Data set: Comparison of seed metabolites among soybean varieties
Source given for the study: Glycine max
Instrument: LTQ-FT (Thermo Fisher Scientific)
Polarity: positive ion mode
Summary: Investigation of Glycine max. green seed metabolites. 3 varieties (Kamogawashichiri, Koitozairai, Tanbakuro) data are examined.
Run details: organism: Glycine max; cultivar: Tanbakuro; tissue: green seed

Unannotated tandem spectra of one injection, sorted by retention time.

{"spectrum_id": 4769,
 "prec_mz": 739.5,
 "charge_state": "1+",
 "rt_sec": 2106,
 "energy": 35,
 "Mz": [597.5, 598.5, 599.4],
 "rel_int": [1.00, 0.44, 0.06]}

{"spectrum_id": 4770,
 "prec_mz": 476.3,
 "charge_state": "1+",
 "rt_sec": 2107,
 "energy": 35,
 "Mz": [335.3, 336.4],
 "rel_int": [1.00, 0.16]}

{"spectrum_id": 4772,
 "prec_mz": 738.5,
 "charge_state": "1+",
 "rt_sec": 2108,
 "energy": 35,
 "Mz": [597.5, 598.5],
 "rel_int": [1.00, 0.25]}

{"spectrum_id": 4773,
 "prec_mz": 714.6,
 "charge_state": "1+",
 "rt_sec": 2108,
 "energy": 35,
 "Mz": [534.4, 573.5, 695.7, 696.4],
 "rel_int": [0.17, 0.12, 0.10, 1.00]}

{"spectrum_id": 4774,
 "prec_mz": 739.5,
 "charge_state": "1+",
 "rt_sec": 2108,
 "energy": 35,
 "Mz": [597.5, 598.5, 599.5],
 "rel_int": [1.00, 0.39, 0.06]}

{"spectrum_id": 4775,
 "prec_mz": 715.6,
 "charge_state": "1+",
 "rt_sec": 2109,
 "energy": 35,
 "Mz": [534.4, 552.0, 573.5, 574.5, 696.4, 697.4],
 "rel_int": [0.17, 0.04, 0.12, 0.05, 1.00, 0.30]}

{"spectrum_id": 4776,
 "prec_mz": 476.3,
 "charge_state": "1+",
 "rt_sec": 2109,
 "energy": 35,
 "Mz": [335.3, 336.4],
 "rel_int": [1.00, 0.17]}

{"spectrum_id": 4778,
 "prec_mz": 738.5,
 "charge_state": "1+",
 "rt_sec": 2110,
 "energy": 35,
 "Mz": [597.5, 598.6],
 "rel_int": [1.00, 0.31]}

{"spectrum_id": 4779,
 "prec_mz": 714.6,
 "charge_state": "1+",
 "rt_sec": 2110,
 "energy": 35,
 "Mz": [534.4, 573.4, 574.6, 696.3],
 "rel_int": [0.16, 0.13, 0.04, 1.00]}

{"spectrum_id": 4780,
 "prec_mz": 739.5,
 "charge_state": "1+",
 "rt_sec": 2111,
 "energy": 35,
 "Mz": [597.5, 598.5, 599.5],
 "rel_int": [1.00, 0.39, 0.07]}

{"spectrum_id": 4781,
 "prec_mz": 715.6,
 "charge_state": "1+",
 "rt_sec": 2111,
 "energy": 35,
 "Mz": [534.4, 535.5, 552.1, 573.5, 574.5, 696.4, 697.4],
 "rel_int": [0.16, 0.05, 0.05, 0.11, 0.05, 1.00, 0.33]}

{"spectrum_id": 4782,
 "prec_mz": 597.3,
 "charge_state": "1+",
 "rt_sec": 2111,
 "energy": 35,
 "Mz": [337.3, 338.4, 561.2, 579.3],
 "rel_int": [1.00, 0.05, 0.17, 0.21]}

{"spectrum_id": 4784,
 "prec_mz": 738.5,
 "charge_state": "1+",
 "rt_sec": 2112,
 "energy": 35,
 "Mz": [597.5, 598.5],
 "rel_int": [1.00, 0.29]}

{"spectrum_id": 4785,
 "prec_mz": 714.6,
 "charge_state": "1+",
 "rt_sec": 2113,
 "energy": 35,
 "Mz": [534.5, 573.5, 696.4],
 "rel_int": [0.15, 0.11, 1.00]}

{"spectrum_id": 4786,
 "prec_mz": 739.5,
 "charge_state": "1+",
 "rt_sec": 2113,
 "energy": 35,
 "Mz": [597.5, 598.5, 599.5],
 "rel_int": [1.00, 0.40, 0.07]}

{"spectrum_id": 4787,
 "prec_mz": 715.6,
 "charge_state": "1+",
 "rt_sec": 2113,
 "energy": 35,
 "Mz": [534.5, 535.5, 552.1, 573.5, 574.6, 696.4, 697.5],
 "rel_int": [0.15, 0.05, 0.05, 0.10, 0.04, 1.00, 0.29]}

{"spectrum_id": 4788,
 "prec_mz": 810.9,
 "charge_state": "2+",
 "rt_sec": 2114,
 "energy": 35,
 "Mz": [666.1, 680.1, 680.9, 722.6, 736.6, 737.6, 788.1, 1065.6, 1164.6, 1165.7],
 "rel_int": [0.19, 0.60, 0.09, 0.19, 1.00, 0.18, 0.18, 0.12, 0.18, 0.16]}

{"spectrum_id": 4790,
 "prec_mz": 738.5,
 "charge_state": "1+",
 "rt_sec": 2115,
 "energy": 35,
 "Mz": [597.5, 598.5],
 "rel_int": [1.00, 0.25]}

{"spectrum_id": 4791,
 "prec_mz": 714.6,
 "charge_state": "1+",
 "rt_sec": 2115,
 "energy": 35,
 "Mz": [534.4, 573.5, 574.6, 696.3],
 "rel_int": [0.16, 0.12, 0.05, 1.00]}

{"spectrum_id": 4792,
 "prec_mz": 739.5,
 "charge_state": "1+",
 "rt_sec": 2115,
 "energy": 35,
 "Mz": [597.5, 598.5, 599.5],
 "rel_int": [1.00, 0.41, 0.08]}

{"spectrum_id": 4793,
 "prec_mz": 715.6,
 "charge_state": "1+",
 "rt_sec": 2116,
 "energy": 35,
 "Mz": [534.4, 535.5, 573.5, 574.7, 575.6, 696.4, 697.4],
 "rel_int": [0.18, 0.05, 0.12, 0.04, 0.05, 1.00, 0.33]}

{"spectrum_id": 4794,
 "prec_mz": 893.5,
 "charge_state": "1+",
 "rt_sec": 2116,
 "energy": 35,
 "Mz": [405.4, 423.4, 441.3, 567.1, 581.4, 585.1, 599.2, 725.1, 743.0, 760.9],
 "rel_int": [0.20, 0.89, 0.10, 0.64, 0.89, 0.10, 0.13, 1.00, 0.36, 0.08]}

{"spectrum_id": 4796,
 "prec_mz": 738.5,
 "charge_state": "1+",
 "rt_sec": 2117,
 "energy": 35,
 "Mz": [597.5, 598.5],
 "rel_int": [1.00, 0.31]}

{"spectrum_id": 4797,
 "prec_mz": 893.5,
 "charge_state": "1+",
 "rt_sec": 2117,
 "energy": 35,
 "Mz": [405.5, 423.4, 441.3, 549.3, 567.1, 581.3, 585.1, 599.3, 725.1, 742.9],
 "rel_int": [0.18, 1.00, 0.10, 0.08, 0.53, 0.92, 0.08, 0.10, 0.96, 0.40]}

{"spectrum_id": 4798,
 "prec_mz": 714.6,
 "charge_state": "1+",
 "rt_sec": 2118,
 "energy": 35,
 "Mz": [534.5, 573.5, 574.6, 695.8, 696.5],
 "rel_int": [0.18, 0.13, 0.05, 0.14, 1.00]}

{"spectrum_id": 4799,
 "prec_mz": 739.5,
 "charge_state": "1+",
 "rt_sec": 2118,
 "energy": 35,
 "Mz": [597.5, 598.5, 599.5],
 "rel_int": [1.00, 0.42, 0.06]}

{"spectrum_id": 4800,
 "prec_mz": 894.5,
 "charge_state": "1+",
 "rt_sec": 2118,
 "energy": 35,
 "Mz": [423.4, 424.5, 567.1, 581.3, 582.4, 585.1, 725.1, 726.1, 743.0, 760.9],
 "rel_int": [0.68, 0.11, 0.49, 0.50, 0.11, 0.10, 1.00, 0.17, 0.44, 0.10]}

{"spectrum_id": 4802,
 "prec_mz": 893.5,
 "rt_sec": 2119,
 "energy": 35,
 "Mz": [405.4, 423.4, 441.2, 567.0, 581.4, 584.9, 599.2, 724.6, 725.3, 743.0],
 "rel_int": [0.17, 1.00, 0.13, 0.63, 0.93, 0.13, 0.18, 0.23, 0.89, 0.34]}

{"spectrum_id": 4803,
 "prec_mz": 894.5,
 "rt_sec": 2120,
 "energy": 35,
 "Mz": [405.4, 423.3, 424.3, 567.0, 581.4, 582.4, 725.1, 726.2, 742.3, 743.0],
 "rel_int": [0.13, 0.62, 0.12, 0.52, 0.47, 0.14, 1.00, 0.13, 0.11, 0.40]}

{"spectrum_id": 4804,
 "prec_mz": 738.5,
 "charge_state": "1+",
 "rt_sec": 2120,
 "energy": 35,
 "Mz": [597.5, 598.5],
 "rel_int": [1.00, 0.29]}
